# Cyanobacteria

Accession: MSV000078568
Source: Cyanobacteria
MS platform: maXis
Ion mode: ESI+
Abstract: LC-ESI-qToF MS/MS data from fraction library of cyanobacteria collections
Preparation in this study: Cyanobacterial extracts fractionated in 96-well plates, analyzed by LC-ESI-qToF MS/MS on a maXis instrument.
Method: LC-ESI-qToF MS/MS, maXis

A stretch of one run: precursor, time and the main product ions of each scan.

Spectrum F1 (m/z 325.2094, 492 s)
93.067:5 245.890:6 286.311:5 291.209:5 294.280:7 303.186:5 303.342:5 319.188:5 323.193:5 325.209:100

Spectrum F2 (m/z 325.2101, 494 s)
95.098:3 124.121:2 260.961:2 267.112:2 271.183:3 277.225:2 282.907:2 285.053:2 323.192:4 325.211:100

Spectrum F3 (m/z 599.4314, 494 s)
319.194:41 319.231:9 320.200:23 325.207:18 337.205:100 338.209:25 339.212:13 341.195:8 355.217:12 599.435:27

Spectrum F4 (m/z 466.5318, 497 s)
198.091:6 232.929:6 263.164:8 300.876:7 325.266:7 339.137:6 343.203:6 404.302:6 464.481:6 466.535:100

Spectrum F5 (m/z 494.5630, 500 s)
226.950:6 270.317:7 350.236:9 379.248:6 391.247:19 392.252:10 394.259:8 475.341:7 477.353:9 494.564:100

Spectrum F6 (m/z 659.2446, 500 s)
177.087:10 226.953:10 237.038:10 347.219:10 413.194:10 495.307:11 588.815:10 599.227:15 627.215:12 659.245:100

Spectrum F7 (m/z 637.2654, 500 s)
226.952:16 486.211:17 517.225:16 559.227:74 560.238:40 587.235:27 619.253:52 620.265:23 621.254:16 637.263:100

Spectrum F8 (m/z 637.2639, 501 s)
532.238:13 549.248:15 559.231:99 560.237:29 587.225:34 588.239:24 589.228:17 619.253:67 620.258:29 637.268:100

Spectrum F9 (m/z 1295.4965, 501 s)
543.350:6 637.639:5 659.245:100 660.249:37 660.324:8 661.250:6 700.292:7 926.199:5 1051.131:6 1295.500:15

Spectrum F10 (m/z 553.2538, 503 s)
193.128:9 216.929:9 262.074:10 263.135:9 301.207:9 355.201:9 419.176:14 461.115:11 550.260:13 553.257:100

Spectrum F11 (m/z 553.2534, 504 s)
135.048:6 235.132:5 285.107:6 299.196:7 363.312:6 416.738:6 420.190:7 550.255:7 551.299:6 553.255:100

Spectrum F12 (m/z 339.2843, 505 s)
140.175:7 183.223:9 270.142:8 273.088:7 285.280:9 286.288:9 325.222:8 330.202:9 337.098:8 339.284:100

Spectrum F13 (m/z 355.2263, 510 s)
165.126:7 215.185:8 219.065:7 220.940:7 227.911:7 237.161:7 288.920:20 336.280:7 353.271:15 355.228:100

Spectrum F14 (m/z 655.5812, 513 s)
148.080:3 339.287:100 340.288:23 341.293:6 375.227:5 453.202:2 523.165:2 596.256:2 597.277:2 653.317:4

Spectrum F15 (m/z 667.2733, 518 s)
436.228:11 517.221:8 518.225:6 581.271:8 589.241:11 590.252:7 621.270:7 649.265:30 650.267:9 667.277:100

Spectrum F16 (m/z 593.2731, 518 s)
206.130:8 235.127:11 277.177:10 285.168:10 431.179:8 461.238:20 480.174:9 533.256:33 534.261:12 593.275:100

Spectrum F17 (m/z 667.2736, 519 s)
226.953:7 517.226:8 518.224:6 563.263:9 565.237:6 579.272:5 607.247:5 649.264:25 650.278:12 667.273:100

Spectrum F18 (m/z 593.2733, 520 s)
145.069:11 175.138:13 237.112:20 460.216:16 478.235:13 505.230:25 533.249:40 534.267:17 537.668:11 593.274:100

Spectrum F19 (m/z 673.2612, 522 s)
131.083:7 226.953:7 599.771:8 613.243:9 614.247:9 629.364:7 641.248:8 642.254:14 670.360:7 673.265:100

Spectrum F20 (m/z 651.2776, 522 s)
226.947:21 436.232:14 487.205:17 517.220:14 545.251:14 573.246:33 574.252:30 601.242:20 633.270:35 651.284:100

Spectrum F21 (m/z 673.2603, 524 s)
329.064:2 365.300:4 551.199:3 583.228:3 613.245:4 614.245:4 642.229:3 655.248:3 670.274:3 673.265:100

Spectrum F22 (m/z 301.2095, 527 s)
110.103:5 150.137:7 235.130:6 239.236:11 240.243:8 257.248:6 258.249:34 263.145:5 276.264:6 301.211:100

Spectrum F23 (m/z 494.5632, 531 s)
226.949:7 270.318:4 288.920:7 346.284:3 351.145:3 356.910:3 382.316:3 425.318:3 474.038:3 494.563:100

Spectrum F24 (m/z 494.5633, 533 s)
198.991:5 242.282:6 288.917:8 290.916:5 302.154:4 368.198:5 424.886:5 425.735:5 492.542:5 494.564:100

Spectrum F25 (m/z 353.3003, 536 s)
111.061:8 147.083:9 217.111:9 226.950:9 237.222:9 288.935:9 321.215:8 332.304:15 351.231:9 353.302:100

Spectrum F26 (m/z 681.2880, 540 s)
353.303:92 354.303:31 412.208:13 479.568:13 505.205:14 517.232:24 543.156:14 563.260:14 663.285:29 681.290:100

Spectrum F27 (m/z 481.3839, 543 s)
271.150:12 303.229:12 379.285:29 439.133:46 440.131:12 441.129:24 442.129:19 463.376:17 464.364:13 481.386:100

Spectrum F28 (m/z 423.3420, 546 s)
133.049:7 158.966:7 215.181:6 220.930:5 288.919:6 295.188:12 339.183:5 341.290:6 353.311:6 423.343:100

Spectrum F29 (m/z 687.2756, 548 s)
128.061:8 227.106:8 321.133:8 334.130:9 354.306:11 355.311:9 613.244:10 614.239:9 685.418:8 687.277:100

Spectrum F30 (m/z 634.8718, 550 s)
226.950:47 294.927:44 353.299:34 362.928:44 430.917:91 498.902:50 548.269:32 575.261:100 576.269:28 620.301:28

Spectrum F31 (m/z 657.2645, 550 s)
158.966:3 235.121:4 345.252:4 356.909:4 404.208:3 408.328:4 413.294:4 426.858:4 449.905:5 657.266:100

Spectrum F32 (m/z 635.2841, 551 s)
362.921:11 430.908:12 431.228:13 474.204:13 475.208:14 547.252:16 575.270:48 576.263:13 607.283:14 635.288:100

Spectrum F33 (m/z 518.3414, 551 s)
148.031:80 206.086:77 216.928:89 226.965:100 249.910:75 270.321:71 314.942:85 352.209:79 379.795:80 500.338:85

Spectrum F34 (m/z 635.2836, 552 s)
158.962:25 430.910:25 501.225:11 547.268:12 548.261:11 575.259:49 576.268:28 577.259:10 579.285:11 635.281:100

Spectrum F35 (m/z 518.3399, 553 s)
119.044:58 221.066:79 270.320:87 319.201:56 341.349:72 368.247:56 400.794:76 515.343:100 516.357:62 518.341:80

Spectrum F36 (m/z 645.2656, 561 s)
508.177:6 545.250:6 567.237:7 570.246:8 585.242:15 586.256:12 595.234:7 613.243:14 627.262:6 645.272:100

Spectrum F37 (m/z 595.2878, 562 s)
184.889:17 489.227:13 539.267:17 549.286:19 551.306:28 552.309:14 577.276:11 578.287:20 593.402:12 595.292:100

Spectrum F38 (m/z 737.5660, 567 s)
183.997:12 306.899:9 330.079:9 348.261:10 362.921:15 379.315:11 613.285:10 661.374:9 735.471:13 737.571:100

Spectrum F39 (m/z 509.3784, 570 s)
117.088:4 159.186:4 166.049:3 174.959:3 232.131:4 243.093:4 256.310:4 306.892:4 442.336:3 509.382:100

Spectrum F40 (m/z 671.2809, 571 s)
158.961:6 226.949:8 466.546:7 632.348:8 642.427:7 642.933:9 650.624:8 668.651:14 669.672:10 671.281:100

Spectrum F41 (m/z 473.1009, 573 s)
116.052:5 117.052:9 172.114:26 186.883:4 286.029:10 470.324:4 471.101:100 471.325:7 471.476:4 473.098:64

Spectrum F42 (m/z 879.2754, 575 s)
172.113:27 226.948:10 286.041:12 471.105:100 472.104:42 473.101:88 474.103:15 475.102:10 522.597:15 523.595:11

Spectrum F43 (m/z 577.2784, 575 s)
449.229:14 461.243:13 466.185:11 475.213:14 476.217:15 503.246:10 521.292:29 522.255:14 549.285:55 577.281:100

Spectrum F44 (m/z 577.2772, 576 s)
419.220:11 421.238:12 433.201:19 447.220:18 475.211:14 521.267:14 522.301:22 549.283:28 550.288:11 577.280:100

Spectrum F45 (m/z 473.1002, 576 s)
116.051:16 158.970:8 172.116:35 288.035:13 360.170:8 409.324:7 452.396:9 471.106:100 471.325:10 473.104:51

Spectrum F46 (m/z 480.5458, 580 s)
162.936:7 256.304:6 371.158:7 439.141:16 440.157:8 447.781:8 480.549:100

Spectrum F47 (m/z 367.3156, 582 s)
98.098:4 147.109:5 165.131:6 201.168:5 217.116:4 254.868:6 263.080:6 302.331:4 335.117:5 367.318:100

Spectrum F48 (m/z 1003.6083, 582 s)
430.931:3 456.843:3 599.275:3 627.255:3 641.280:3 659.283:100 660.068:3 660.286:58 661.288:13 662.300:5

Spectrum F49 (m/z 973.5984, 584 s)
226.952:3 360.222:3 362.923:4 522.597:3 629.271:100 630.276:55 631.272:13 659.281:4 702.859:3 973.601:4

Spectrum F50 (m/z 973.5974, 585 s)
190.127:6 226.950:8 239.231:5 242.927:4 321.232:5 430.912:5 627.592:5 629.272:100 630.275:51 631.270:11

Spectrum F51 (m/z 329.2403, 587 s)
177.106:6 200.818:8 268.272:11 285.280:6 286.278:12 296.693:5 304.912:7 308.869:6 326.369:8 329.243:100

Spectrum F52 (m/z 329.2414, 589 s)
97.105:7 167.065:7 245.881:6 247.970:7 263.905:7 268.278:11 286.284:8 288.323:7 305.917:6 329.243:100

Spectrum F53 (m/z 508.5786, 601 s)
295.343:8 319.234:8 367.313:9 376.896:7 405.791:7 428.270:7 465.326:7 481.832:7 505.382:9 508.583:100

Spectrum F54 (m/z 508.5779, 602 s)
174.134:8 224.236:8 226.954:7 240.076:8 306.892:8 371.166:11 379.816:8 414.774:8 506.554:8 508.581:100

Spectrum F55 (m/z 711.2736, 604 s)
284.264:7 362.947:7 602.929:6 643.287:100 644.293:24 645.288:8 665.274:24 666.280:10 683.285:8 685.273:6

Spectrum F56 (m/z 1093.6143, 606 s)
226.952:3 430.909:3 621.230:2 621.305:100 622.307:44 622.406:2 623.312:12 624.310:3 643.287:8 1005.479:2

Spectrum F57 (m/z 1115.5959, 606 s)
226.952:14 362.924:8 495.299:7 621.302:23 622.307:28 623.308:8 643.284:100 644.285:57 645.293:15 1115.597:10

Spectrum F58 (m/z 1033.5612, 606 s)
158.969:14 226.951:10 320.861:7 494.571:8 495.562:13 643.286:100 644.293:25 645.302:10 898.687:7 986.803:7

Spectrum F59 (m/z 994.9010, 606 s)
226.951:12 291.164:15 520.608:10 522.592:100 523.599:53 523.640:10 524.602:10 643.291:17 644.294:10 994.905:12

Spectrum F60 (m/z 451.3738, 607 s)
228.235:13 229.235:8 280.852:7 382.827:8 383.275:7 399.235:7 413.265:32 414.247:6 449.298:9 451.374:100

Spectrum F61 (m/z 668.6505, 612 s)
174.110:58 226.949:63 362.928:100 527.204:78 528.203:69 542.242:62 599.262:85 642.282:69 643.294:66 668.658:79

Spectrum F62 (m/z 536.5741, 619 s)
128.954:11 241.153:10 284.298:26 371.828:10 466.374:12 478.535:18 496.285:12 517.331:11 533.356:11 536.573:100

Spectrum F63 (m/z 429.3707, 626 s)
95.086:6 135.086:6 157.098:9 158.967:8 159.117:7 175.110:8 184.119:6 226.952:40 427.303:6 429.374:100

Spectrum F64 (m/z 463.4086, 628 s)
158.962:36 226.949:42 242.284:28 366.967:21 410.904:18 460.271:19 460.318:20 461.482:16 461.805:15 463.414:100

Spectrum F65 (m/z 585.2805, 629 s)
107.967:11 200.945:10 360.861:10 362.917:11 422.859:10 424.768:11 446.813:10 548.341:11 549.240:11 585.286:100

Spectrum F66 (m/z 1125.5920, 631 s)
226.951:4 466.536:3 562.294:6 563.117:3 563.300:100 564.302:42 565.314:13 566.312:3 585.281:3 635.310:3

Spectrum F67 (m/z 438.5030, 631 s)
214.254:9 226.954:10 233.920:8 235.149:11 301.187:9 340.357:8 369.855:10 371.168:15 406.734:11 438.503:100

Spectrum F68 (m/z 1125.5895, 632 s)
226.950:21 430.912:14 542.909:9 562.287:9 563.302:100 564.301:33 565.306:11 565.866:10 702.870:9 1033.859:9

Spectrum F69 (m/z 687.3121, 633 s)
483.218:13 510.197:12 527.213:23 542.227:26 641.280:13 642.287:41 643.288:39 644.295:16 685.432:28 687.313:100

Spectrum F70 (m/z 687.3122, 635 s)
226.951:7 509.188:6 527.205:11 542.235:6 641.274:7 642.282:9 643.288:8 644.285:6 685.429:14 687.315:100

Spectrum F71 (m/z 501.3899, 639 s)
90.977:10 158.965:12 184.888:23 226.951:100 230.935:10 362.924:38 388.847:18 498.533:11 499.369:16 501.392:31

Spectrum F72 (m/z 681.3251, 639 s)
226.951:12 503.247:34 504.252:14 549.287:49 550.292:18 575.264:18 593.278:81 594.276:38 607.295:15 681.326:100

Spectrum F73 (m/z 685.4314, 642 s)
107.969:12 226.949:14 391.856:13 502.799:10 583.253:11 596.272:18 650.404:10 682.338:26 683.337:13 685.438:100

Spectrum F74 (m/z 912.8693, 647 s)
226.951:31 387.958:11 492.551:14 494.563:100 495.568:29 496.566:24 498.906:9 566.880:11 614.750:9 641.168:9

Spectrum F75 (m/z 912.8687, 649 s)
227.953:8 362.926:8 430.920:11 488.800:8 494.565:100 495.566:41 496.575:15 514.826:10 770.862:8 862.281:9

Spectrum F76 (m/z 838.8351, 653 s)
226.952:100 362.926:13 362.954:12 430.919:11 442.300:8 498.903:16 566.890:33 634.862:9 702.858:14 770.850:8

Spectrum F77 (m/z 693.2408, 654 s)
226.947:7 420.891:8 535.228:8 541.256:6 599.256:7 633.217:17 635.218:8 635.302:7 691.466:8 693.247:100

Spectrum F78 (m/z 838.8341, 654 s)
158.964:14 226.952:100 362.925:14 430.911:29 498.904:11 566.892:59 567.897:14 634.881:22 702.861:33 770.854:26

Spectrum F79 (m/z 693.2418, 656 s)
511.215:5 535.220:5 581.250:6 591.299:5 633.227:11 634.235:7 635.234:9 675.245:5 691.474:10 693.246:100

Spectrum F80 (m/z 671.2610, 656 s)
226.950:21 593.233:69 594.235:25 595.233:42 621.230:37 622.232:33 653.259:40 654.256:25 655.252:18 671.266:100

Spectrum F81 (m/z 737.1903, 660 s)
226.951:37 362.926:20 430.918:78 548.280:27 558.253:15 575.259:22 576.274:42 635.287:22 680.171:17 737.195:100

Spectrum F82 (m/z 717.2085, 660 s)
226.952:23 637.181:41 638.184:30 639.181:29 640.184:27 667.173:25 697.206:60 699.203:67 715.216:79 717.210:100

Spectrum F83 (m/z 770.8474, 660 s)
158.966:18 226.953:100 362.930:26 430.918:21 498.905:24 499.910:12 566.893:20 634.874:20 702.863:10 767.460:10

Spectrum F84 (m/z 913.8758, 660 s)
158.964:10 226.951:12 245.008:9 337.049:8 362.925:14 438.508:8 494.568:100 494.654:8 495.572:64 496.570:10

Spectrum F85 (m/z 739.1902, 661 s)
158.962:12 226.951:28 430.919:13 533.255:18 576.278:13 585.239:13 635.282:21 636.283:18 737.188:80 739.190:100

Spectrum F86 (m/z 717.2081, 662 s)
158.963:20 226.947:19 586.257:20 637.180:34 639.176:45 665.172:22 667.175:39 699.196:31 715.208:100 717.208:85

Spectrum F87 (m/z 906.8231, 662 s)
158.962:18 226.950:100 294.934:17 362.923:49 430.912:19 494.562:35 634.869:30 702.854:14 770.851:17 904.556:13

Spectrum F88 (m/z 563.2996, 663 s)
158.964:29 226.952:44 294.935:40 362.929:39 430.915:47 447.210:17 461.228:14 498.890:13 535.299:21 563.300:100

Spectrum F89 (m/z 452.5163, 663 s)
182.894:6 239.142:7 247.721:7 300.326:7 314.825:9 337.851:7 407.199:7 450.344:7 450.872:7 452.516:100

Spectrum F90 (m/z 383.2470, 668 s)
165.035:7 231.111:15 261.149:9 315.208:15 340.371:8 342.218:100 343.223:36 344.218:50 344.256:7 345.222:7

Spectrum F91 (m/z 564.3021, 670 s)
158.963:38 226.950:100 362.925:53 363.925:20 430.915:66 431.917:15 498.908:20 535.298:25 562.474:14 564.303:27

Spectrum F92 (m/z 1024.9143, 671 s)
158.963:5 226.949:16 277.179:5 362.920:5 430.913:4 494.568:100 495.571:50 496.572:5 956.700:4 1024.909:7

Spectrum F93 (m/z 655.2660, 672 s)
158.962:13 226.952:18 252.877:11 430.914:11 459.234:15 591.285:13 595.245:77 596.253:18 597.256:21 655.271:100

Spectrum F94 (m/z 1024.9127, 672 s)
158.964:4 226.953:12 362.932:4 430.918:4 494.566:100 495.570:47 496.573:12 626.812:4 902.718:3 1024.925:4

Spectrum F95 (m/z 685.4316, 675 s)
226.951:14 339.353:7 353.058:8 379.913:7 437.196:7 507.285:7 523.597:7 554.888:8 659.418:9 685.435:100

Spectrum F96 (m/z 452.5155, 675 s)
184.887:8 188.976:7 216.920:7 226.968:9 242.286:8 254.274:8 386.254:7 403.285:8 413.268:7 452.517:100

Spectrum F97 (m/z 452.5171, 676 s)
170.101:5 184.889:5 218.920:5 252.882:6 320.861:5 381.294:6 386.187:6 414.278:5 450.551:6 452.517:100

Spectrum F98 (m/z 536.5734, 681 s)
158.970:10 254.281:18 284.297:16 438.499:10 455.464:11 533.320:16 533.578:12 534.376:14 534.574:11 536.576:100

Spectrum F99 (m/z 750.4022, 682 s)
226.954:11 430.925:18 447.911:11 708.353:11 709.381:100 710.389:40 711.381:28 712.379:20 746.842:11 747.845:13

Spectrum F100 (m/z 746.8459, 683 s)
158.962:14 226.947:27 336.931:16 362.932:15 374.204:11 444.972:11 494.562:11 709.379:100 710.388:18 746.849:24
